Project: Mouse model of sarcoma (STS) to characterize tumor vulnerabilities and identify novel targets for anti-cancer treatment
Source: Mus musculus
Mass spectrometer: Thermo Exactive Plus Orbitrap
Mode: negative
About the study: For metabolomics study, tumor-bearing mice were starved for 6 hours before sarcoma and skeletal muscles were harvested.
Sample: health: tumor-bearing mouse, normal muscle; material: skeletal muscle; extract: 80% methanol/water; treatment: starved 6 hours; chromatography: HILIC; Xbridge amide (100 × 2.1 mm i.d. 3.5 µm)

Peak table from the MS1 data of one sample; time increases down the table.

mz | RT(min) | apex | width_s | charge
428.977 | 9.32 | 6.6e4 | 6 | -
802.900 | 9.32 | 6.2e4 | 12 | -
340.051 | 9.32 | 5.5e4 | 12 | -
826.917 | 9.32 | 5.1e4 | 9 | -
812.939 | 9.32 | 4.1e4 | 7 | -
696.936 | 9.34 | 2.7e5 | 11 | 1
770.953 | 9.34 | 2.7e5 | 8 | -
614.932 | 9.34 | 2.3e5 | 13 | 1
746.990 | 9.34 | 2.2e5 | 7 | -
778.941 | 9.34 | 2.1e5 | 9 | -
606.999 | 9.34 | 2.0e5 | 9 | -
381.010 | 9.34 | 1.9e5 | 14 | -
365.032 | 9.34 | 1.8e5 | 15 | -
860.946 | 9.34 | 1.7e5 | 8 | -
852.958 | 9.34 | 1.4e5 | 7 | -
634.997 | 9.34 | 1.2e5 | 9 | -
828.993 | 9.34 | 1.2e5 | 7 | -
608.995 | 9.34 | 1.0e5 | 7 | -
876.975 | 9.34 | 9.0e4 | 7 | -
576.953 | 9.34 | 7.8e4 | 5 | -
884.904 | 9.34 | 7.2e4 | 9 | -
544.940 | 9.34 | 6.8e4 | 9 | -
717.002 | 9.34 | 6.8e4 | 6 | -
494.949 | 9.34 | 6.6e4 | 11 | -
966.907 | 9.34 | 6.6e4 | 7 | -
610.972 | 9.34 | 6.4e4 | 7 | -
796.966 | 9.34 | 5.6e4 | 8 | -
658.957 | 9.34 | 5.4e4 | 6 | -
602.949 | 9.34 | 5.3e4 | 5 | -
797.046 | 9.35 | 3.2e5 | 6 | 1
836.984 | 9.35 | 3.2e5 | 8 | 1
537.016 | 9.35 | 2.8e5 | 8 | -
813.020 | 9.35 | 2.5e5 | 7 | -
446.965 | 9.35 | 2.5e5 | 11 | -
844.971 | 9.35 | 2.3e5 | 9 | -
918.985 | 9.35 | 2.1e5 | 7 | 1
903.011 | 9.35 | 2.0e5 | 7 | -
794.971 | 9.35 | 1.8e5 | 9 | -
942.950 | 9.35 | 1.7e5 | 7 | -
926.972 | 9.35 | 1.7e5 | 7 | 1
